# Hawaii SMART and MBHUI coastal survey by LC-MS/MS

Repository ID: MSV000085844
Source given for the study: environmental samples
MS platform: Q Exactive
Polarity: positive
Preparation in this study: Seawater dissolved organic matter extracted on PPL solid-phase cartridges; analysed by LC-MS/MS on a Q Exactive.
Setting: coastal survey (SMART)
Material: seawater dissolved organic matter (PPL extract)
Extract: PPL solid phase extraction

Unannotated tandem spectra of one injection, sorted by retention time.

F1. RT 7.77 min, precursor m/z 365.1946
365.1940 100
347.1859 25
301.1805 25
83.0861 23
81.0707 19
107.0860 18
95.0861 18
121.1015 15
329.1750 15
133.1013 14
93.0704 14
145.1016 14
273.1850 14
105.0704 13

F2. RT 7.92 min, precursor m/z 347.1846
347.1836 100
329.1744 11
107.0860 11
203.1432 10
121.1014 8
145.1011 7
247.1698 7
191.1066 7
283.1698 7
165.0914 7
93.0706 6
301.1786 6
119.0858 6
175.1481 6

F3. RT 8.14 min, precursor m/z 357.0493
91.0579 100
342.9972 27
324.9866 21
341.0164 5
93.0371 4
107.0859 3
75.0267 2
81.0704 2
114.0735 2
95.0860 2
109.1015 2
119.0857 2
133.1009 2
93.0704 2

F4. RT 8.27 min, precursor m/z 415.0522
415.0524 100
107.0859 5
93.0702 4
145.1014 4
105.0705 4
81.0705 4
135.0806 4
109.0650 4
95.0858 3
91.0547 3
119.0860 3
171.1167 3
109.1015 3
159.1171 3

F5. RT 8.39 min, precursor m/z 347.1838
347.1833 100
329.1743 13
107.0859 9
329.2105 9
109.0651 8
121.1011 7
95.0857 7
159.1169 7
81.0705 6
287.1642 6
145.1012 6
301.1809 6
229.1227 6
123.0806 6

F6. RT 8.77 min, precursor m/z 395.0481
202.9120 100
75.0003 49
184.9459 6
117.0914 1
121.1013 1
260.9545 1
81.0707 1
95.0862 1

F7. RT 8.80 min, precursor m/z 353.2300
103.0758 100
353.2303 72
251.0469 21
335.0501 5
149.0598 3
109.1017 2
95.0861 2
107.0859 2
109.0651 2
121.1013 2
93.0703 2
95.0497 2
223.0710 2
317.1733 2

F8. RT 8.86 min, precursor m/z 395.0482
202.9120 100
75.0003 47
184.9456 5
117.0913 2
107.0859 2
95.0859 1
81.0705 1
133.1014 1
93.0704 1
123.0807 1

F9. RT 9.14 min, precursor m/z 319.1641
113.0600 100
207.0394 96
114.0634 61
143.0679 43
242.2115 28
319.1618 19
210.1853 5
95.0860 3
109.1016 3
81.0705 3
103.0758 2
133.1014 2
107.0859 2
255.2423 2

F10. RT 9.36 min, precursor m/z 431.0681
344.9765 100
91.0579 84
415.0367 16
326.9648 4
93.0372 3
399.0056 2
75.0267 2
167.0558 2
114.0738 2
367.9934 1
81.0703 1
107.0857 1
93.0703 1
149.0451 1

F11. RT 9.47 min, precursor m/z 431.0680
344.9765 100
91.0579 84
415.0367 17
326.9650 4
93.0372 4
114.0737 2
399.0047 2
75.0267 2
167.0553 1
362.9862 1
149.0450 1
367.9929 1

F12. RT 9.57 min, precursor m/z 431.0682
344.9765 100
91.0579 79
415.0370 16
326.9638 3
93.0370 3
75.0268 2
95.0861 2
107.0859 2
114.0736 2
399.0039 2
93.0702 2
81.0705 2
119.0860 2
145.1015 2

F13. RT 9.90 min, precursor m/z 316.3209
316.3247 100
106.0866 28
88.0762 15
85.1017 2
226.0430 2
298.3094 1
224.0635 1
300.0629 1
81.0704 1
95.0861 1
225.0430 1
223.0646 1

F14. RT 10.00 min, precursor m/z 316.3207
106.0866 100
88.0762 77
298.3103 45
102.0917 15
85.1017 8
95.0861 5
272.2944 4
188.1164 4
81.0704 4

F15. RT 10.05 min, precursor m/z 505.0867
418.9951 100
91.0579 41
167.0555 28
149.0449 20
402.9638 17
400.9842 13
489.0559 3
344.9763 2
164.1064 2
107.0858 2
93.0371 2
95.0862 1
109.1016 1
133.1014 1

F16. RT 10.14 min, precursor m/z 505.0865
418.9950 100
91.0579 42
167.0554 29
149.0449 21
402.9637 17
400.9843 15
489.0565 3
344.9764 2
93.0370 2
75.0268 2
114.0736 1
225.0428 1

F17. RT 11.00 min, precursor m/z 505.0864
418.9951 100
91.0579 38
167.0554 26
149.0449 18
402.9634 15
400.9842 14
489.0548 3
89.0601 2
93.0369 2
153.0911 2
344.9760 1
107.0855 1
85.1017 1
109.1014 1

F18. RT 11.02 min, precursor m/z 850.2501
355.0700 100
91.0579 70
299.0617 63
285.0098 61
359.0284 55
225.0429 25
223.0637 21
167.0555 21
429.0887 18
371.1015 16
268.9787 16
149.0449 13
373.0808 13
303.0205 12

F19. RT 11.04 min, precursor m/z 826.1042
91.0579 100
167.0555 83
668.9551 69
534.9705 46
149.0448 42
344.9770 38
299.0609 35
418.9962 29
359.0295 25
757.0253 22
225.0420 16
223.0638 15
460.9521 13
285.0099 13

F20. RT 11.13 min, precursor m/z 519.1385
299.0617 100
167.0554 33
149.0449 25
344.9764 24
91.0579 22
281.0511 15
283.0305 13
415.0363 8
239.0948 8
359.0282 7
225.0427 7
221.0844 4
266.9995 3
223.0636 3

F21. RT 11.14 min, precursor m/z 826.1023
91.0579 100
167.0555 78
149.0451 46
668.9547 45
344.9768 42
534.9680 31
299.0616 27
225.0427 23
418.9950 19
223.0636 19
239.0953 12
594.9356 11
757.0229 11
460.9525 10

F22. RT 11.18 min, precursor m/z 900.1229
91.0579 100
344.9760 46
167.0555 42
149.0447 32
299.0616 29
225.0430 28
415.0369 25
418.9934 16
460.9492 14
359.0266 14
534.9697 12
608.9873 12
742.9696 10
223.0633 9

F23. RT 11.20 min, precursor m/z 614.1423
91.0579 100
299.0617 76
344.9762 72
415.0367 55
167.0554 51
418.9950 40
149.0449 37
359.0283 36
225.0428 30
475.0035 27
223.0637 22
281.0508 11
563.0740 9
297.0822 8

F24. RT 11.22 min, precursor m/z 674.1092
223.0637 100
225.0430 94
534.9706 64
167.0555 56
149.0450 33
91.0579 31
418.9952 26
227.0224 20
623.0405 20
552.9822 17
417.0161 10
460.9521 9
239.0948 7
299.0623 7

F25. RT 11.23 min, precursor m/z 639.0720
534.9699 100
167.0555 85
149.0449 57
91.0579 49
552.9810 26
418.9947 24
239.0952 10
460.9542 10
299.0618 8
518.9382 8
536.9475 7
623.0424 6
478.9622 5
221.0849 4

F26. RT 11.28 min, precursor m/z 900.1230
91.0579 100
167.0557 44
149.0448 35
344.9764 33
418.9935 22
299.0622 22
225.0429 17
415.0362 14
460.9500 13
239.0947 12
608.9882 12
534.9736 11
359.0275 11
285.0108 9

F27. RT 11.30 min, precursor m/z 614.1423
91.0579 100
299.0618 65
344.9764 60
415.0367 54
167.0555 54
418.9950 44
149.0450 37
359.0284 37
475.0039 27
225.0430 26
223.0636 21
281.0509 11
563.0748 10
493.0146 9

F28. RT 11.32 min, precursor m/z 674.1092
534.9703 100
167.0555 96
225.0431 81
223.0637 66
91.0579 50
149.0449 47
418.9953 31
552.9816 29
623.0422 21
227.0224 21
239.0950 13
417.0157 10
460.9510 8
299.0614 7

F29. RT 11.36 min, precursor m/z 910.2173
91.0579 100
167.0553 72
299.0620 63
355.0695 62
418.9956 53
359.0282 50
149.0449 42
285.0097 30
225.0435 26
475.0035 25
344.9758 24
223.0644 22
239.0949 21
415.0375 21

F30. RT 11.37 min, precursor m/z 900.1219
91.0579 100
167.0554 57
149.0448 49
299.0608 26
344.9760 22
225.0431 20
418.9974 19
239.0947 18
534.9714 16
742.9683 14
608.9871 13
460.9510 13
415.0373 12
359.0277 10

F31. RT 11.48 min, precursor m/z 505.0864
418.9952 100
91.0579 41
167.0555 28
149.0449 21
402.9645 16
400.9840 15
114.0736 3
489.0554 2
75.0267 2
344.9755 2
93.0373 2
110.0972 1
133.1013 1

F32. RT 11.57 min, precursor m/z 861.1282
91.0578 100
167.0553 81
239.0949 70
149.0448 69
299.0612 52
418.9937 47
534.9673 41
221.0849 32
344.9752 28
225.0429 28
460.9514 23
285.0093 16
552.9805 14
415.0359 14

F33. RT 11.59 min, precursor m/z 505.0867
418.9953 100
91.0579 42
167.0555 31
149.0450 21
402.9639 20
400.9848 15
489.0554 2
114.0736 2
224.2003 2
75.0267 2
404.9434 1
344.9765 1
93.0374 1
225.0422 1

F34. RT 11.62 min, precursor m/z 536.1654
299.0617 100
167.0554 27
149.0449 20
281.0508 16
344.9765 15
91.0579 14
415.0366 12
283.0305 9
359.0281 8
239.0948 7
225.0428 5
223.0636 5
503.1075 3
221.0844 3

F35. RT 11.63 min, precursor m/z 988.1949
91.0580 100
167.0554 79
418.9955 72
149.0447 55
299.0613 54
239.0950 54
355.0693 38
225.0431 26
285.0112 23
359.0287 23
221.0849 23
415.0388 23
489.0552 21
344.9771 20

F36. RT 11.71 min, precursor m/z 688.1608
91.0579 100
418.9950 84
167.0555 73
299.0617 63
149.0449 48
415.0368 38
344.9768 38
239.0949 32
225.0429 27
223.0639 25
359.0288 23
460.9511 22
489.0560 18
400.9850 15

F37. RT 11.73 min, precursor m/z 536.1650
299.0616 100
167.0554 27
149.0449 21
344.9763 15
281.0507 14
91.0580 13
415.0363 12
359.0279 9
283.0305 9
239.0948 9
223.0636 5
225.0429 5
221.0840 4
503.1071 3

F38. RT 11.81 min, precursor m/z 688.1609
91.0579 100
167.0555 84
299.0619 83
415.0367 54
344.9765 52
418.9949 52
149.0448 44
239.0948 43
223.0637 30
225.0427 30
460.9508 30
359.0280 28
549.0208 18
355.0704 18

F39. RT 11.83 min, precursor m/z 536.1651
299.0616 100
167.0554 27
149.0448 19
344.9764 17
281.0508 14
91.0580 13
415.0370 12
283.0302 9
359.0285 8
239.0952 7
225.0424 5
223.0635 4
221.0848 3
503.1061 2

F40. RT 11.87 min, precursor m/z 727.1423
418.9950 100
299.0619 90
91.0579 86
167.0555 76
239.0949 61
149.0449 45
225.0428 25
221.0844 25
285.0097 22
355.0701 20
534.9691 19
344.9763 19
460.9521 18
489.0568 15

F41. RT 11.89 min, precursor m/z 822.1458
91.0579 100
299.0618 78
355.0700 58
167.0555 55
285.0097 37
149.0449 33
460.9512 32
225.0431 31
549.0222 22
223.0638 22
534.9698 20
239.0941 16
475.0019 15
478.9593 14

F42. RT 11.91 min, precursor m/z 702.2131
355.0699 100
91.0579 80
299.0616 70
359.0283 69
285.0096 64
223.0636 45
225.0429 35
429.0887 29
167.0554 26
371.1011 25
149.0449 17
268.9782 17
373.0805 12
281.0508 11

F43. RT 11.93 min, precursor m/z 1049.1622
91.0580 100
167.0556 62
149.0453 31
419.9951 24
299.0631 19
418.9966 18
239.0956 17
344.9773 17
225.0440 14
535.9705 13
168.0571 12
150.0456 9
460.9487 9
300.0626 9

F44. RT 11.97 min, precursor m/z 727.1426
418.9953 100
91.0579 85
299.0617 77
167.0555 66
239.0949 59
149.0449 44
225.0431 27
221.0844 25
534.9710 18
285.0090 18
460.9517 18
355.0703 17
344.9759 17
489.0546 16

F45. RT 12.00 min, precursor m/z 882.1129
344.9764 100
91.0579 93
415.0367 89
167.0555 30
149.0449 20
299.0616 14
608.9855 12
742.9719 11
418.9958 10
433.0467 9
225.0426 9
239.0953 9
460.9543 7
668.9542 7

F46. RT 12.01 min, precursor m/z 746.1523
91.0579 100
200.1646 99
182.1542 83
167.0552 64
419.9954 63
418.9958 55
149.0449 54
299.0608 43
355.0703 34
239.0949 29
225.0427 25
223.0634 24
285.0097 21
356.0708 20

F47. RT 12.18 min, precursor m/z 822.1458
91.0579 100
167.0555 67
149.0450 47
418.9956 44
344.9765 44
239.0950 33
299.0619 33
415.0364 29
460.9516 19
359.0280 18
225.0430 17
594.9374 16
221.0847 14
489.0544 10

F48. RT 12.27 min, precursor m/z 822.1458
91.0579 100
167.0555 71
418.9952 52
344.9764 39
149.0449 37
239.0949 29
299.0614 27
415.0367 23
460.9512 19
225.0429 16
594.9377 15
221.0842 12
608.9896 10
359.0281 9

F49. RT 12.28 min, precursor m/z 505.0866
418.9951 100
91.0579 44
167.0556 31
149.0447 22
400.9854 17
402.9643 16
224.2010 9
489.0585 3
344.9752 3
114.0741 2
93.0372 2
208.0366 1
284.7519 1

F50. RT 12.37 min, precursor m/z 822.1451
91.0579 100
167.0555 79
418.9948 55
149.0449 50
239.0951 37
299.0617 36
344.9769 32
415.0377 23
460.9510 23
225.0432 23
594.9368 16
549.0240 14
359.0264 12
489.0538 11

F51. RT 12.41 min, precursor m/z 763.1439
91.0579 100
167.0554 52
418.9959 43
149.0446 39
446.0832 37
419.9962 35
299.0609 33
344.9770 26
445.0830 22
416.0373 21
239.0951 21
225.0434 21
356.0706 19
359.0301 18

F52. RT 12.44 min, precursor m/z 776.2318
355.0699 100
299.0616 82
91.0579 68
359.0284 59
285.0096 59
223.0636 32
225.0428 30
371.1014 27
429.0888 24
167.0554 23
149.0449 16
268.9785 15
281.0509 14
373.0803 14

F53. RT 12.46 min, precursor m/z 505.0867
418.9953 100
91.0579 42
167.0554 29
402.9644 26
149.0448 25
400.9854 16
224.2005 13
114.0733 3
75.0265 3
489.0539 3
241.2296 3
127.8769 2
93.0373 2

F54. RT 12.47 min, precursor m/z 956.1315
91.0579 100
418.9953 83
344.9757 78
415.0367 46
167.0553 43
149.0452 30
489.0556 16
299.0607 14
239.0952 13
534.9680 11
460.9506 9
475.0062 9
225.0432 7
478.9580 7

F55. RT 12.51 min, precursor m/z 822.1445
91.0580 100
167.0556 87
149.0450 61
299.0615 56
418.9955 34
225.0427 33
460.9508 31
239.0947 29
344.9782 26
594.9327 18
415.0367 16
478.9632 15
549.0206 15
223.0644 14

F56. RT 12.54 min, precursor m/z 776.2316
355.0700 100
299.0617 93
91.0579 77
359.0284 67
285.0097 66
223.0636 34
225.0429 33
167.0555 27
371.1014 25
429.0886 23
149.0449 18
268.9784 18
281.0508 14
303.0198 12

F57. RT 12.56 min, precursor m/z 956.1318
91.0579 100
418.9956 66
344.9768 46
167.0556 46
415.0392 34
149.0452 30
489.0550 22
239.0954 20
299.0623 19
400.9847 12
491.0354 11
225.0433 11
460.9542 9
402.9630 8

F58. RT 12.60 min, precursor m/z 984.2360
91.0579 100
299.0618 70
149.0450 60
167.0556 59
355.0701 56
359.0291 50
418.9951 40
285.0093 37
415.0363 32
239.0946 29
344.9757 29
475.0043 26
225.0420 25
223.0642 24

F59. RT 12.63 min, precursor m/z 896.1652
91.0579 100
418.9952 83
167.0555 61
344.9764 58
415.0365 53
149.0449 49
239.0951 38
299.0619 31
489.0555 28
359.0289 27
534.9702 22
355.0692 20
221.0845 20
225.0427 16

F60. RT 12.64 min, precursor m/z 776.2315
355.0696 100
299.0619 97
91.0579 81
359.0288 70
285.0094 63
371.1012 32
223.0638 31
167.0557 28
429.0878 23
225.0439 22
268.9774 21
149.0452 16
303.0209 12
341.0197 12

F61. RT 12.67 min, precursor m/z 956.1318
91.0579 100
418.9950 55
344.9761 51
167.0553 50
149.0453 35
415.0361 27
239.0951 24
299.0614 23
489.0547 14
534.9704 13
460.9501 13
225.0426 13
594.9350 13
491.0338 10

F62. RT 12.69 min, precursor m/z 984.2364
91.0580 100
299.0618 64
167.0555 63
359.0285 48
355.0703 45
418.9955 43
149.0450 43
285.0099 34
239.0953 21
225.0431 20
344.9767 20
475.0043 19
223.0642 17
415.0359 17

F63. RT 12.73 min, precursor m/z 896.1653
91.0579 100
167.0555 71
418.9953 66
149.0449 54
344.9764 46
415.0365 31
299.0616 31
239.0953 27
534.9703 21
359.0288 20
225.0430 19
489.0549 16
221.0843 16
355.0700 13

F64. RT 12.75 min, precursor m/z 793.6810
154.1226 100
248.1644 66
418.3673 21
109.1015 11
137.0963 4
119.0860 3
136.1122 2
512.4091 2
400.3582 2
95.0859 2
200.1650 1
85.0767 1
182.1548 1
412.4544 1

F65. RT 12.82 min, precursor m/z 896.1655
91.0579 100
167.0555 84
418.9953 81
149.0450 59
344.9767 41
239.0948 37
299.0618 35
415.0367 28
534.9716 25
489.0559 20
225.0430 17
359.0285 17
400.9842 15
221.0846 13

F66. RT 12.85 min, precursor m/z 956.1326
91.0579 100
167.0555 62
344.9759 45
418.9950 41
149.0447 30
239.0947 29
299.0618 27
415.0356 22
225.0434 12
594.9388 11
534.9703 10
460.9557 10
221.0844 8
489.0533 8

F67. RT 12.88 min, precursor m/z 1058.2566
91.0579 100
355.0699 76
167.0555 70
299.0617 70
359.0284 54
149.0447 47
418.9963 45
344.9774 34
475.0034 33
285.0096 31
239.0944 28
415.0363 24
225.0428 21
400.9837 14

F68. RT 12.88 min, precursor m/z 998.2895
355.0705 100
359.0288 74
91.0580 65
285.0094 61
299.0619 54
429.0883 31
371.1012 28
167.0559 25
268.9792 18
225.0426 16
341.0167 13
149.0453 13
415.0342 11
223.0640 11

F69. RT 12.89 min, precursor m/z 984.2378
91.0579 100
167.0556 83
299.0617 67
359.0290 60
355.0698 54
418.9953 54
149.0450 50
285.0096 33
239.0951 31
344.9765 31
415.0357 26
475.0063 22
225.0427 21
489.0547 16

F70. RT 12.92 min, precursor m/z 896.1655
91.0579 100
167.0555 86
418.9955 81
149.0450 67
239.0951 49
299.0614 41
344.9763 30
534.9708 29
225.0433 24
415.0369 21
221.0846 21
460.9521 18
359.0286 18
489.0573 16

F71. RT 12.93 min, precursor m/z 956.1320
91.0578 100
167.0552 59
344.9763 47
149.0450 38
418.9953 31
239.0954 28
299.0629 25
415.0343 22
225.0432 19
460.9512 16
534.9702 13
594.9374 10
911.0707 7
359.0297 7

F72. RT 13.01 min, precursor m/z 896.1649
91.0579 100
418.9950 94
167.0554 90
149.0450 60
239.0947 54
299.0623 39
344.9769 35
534.9708 35
415.0375 22
221.0840 21
489.0553 19
225.0426 18
400.9876 16
460.9508 16

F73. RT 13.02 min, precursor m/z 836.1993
91.0580 100
167.0554 75
299.0613 67
239.0946 54
355.0696 52
149.0450 47
418.9953 42
359.0292 36
285.0092 33
475.0056 27
225.0438 24
344.9771 19
223.0636 19
221.0854 18

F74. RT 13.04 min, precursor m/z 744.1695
299.0613 100
91.0579 82
418.9955 78
167.0554 71
239.0948 60
149.0448 46
225.0421 33
285.0092 26
489.0548 26
221.0843 26
355.0704 19
534.9716 17
400.9850 16
344.9779 16
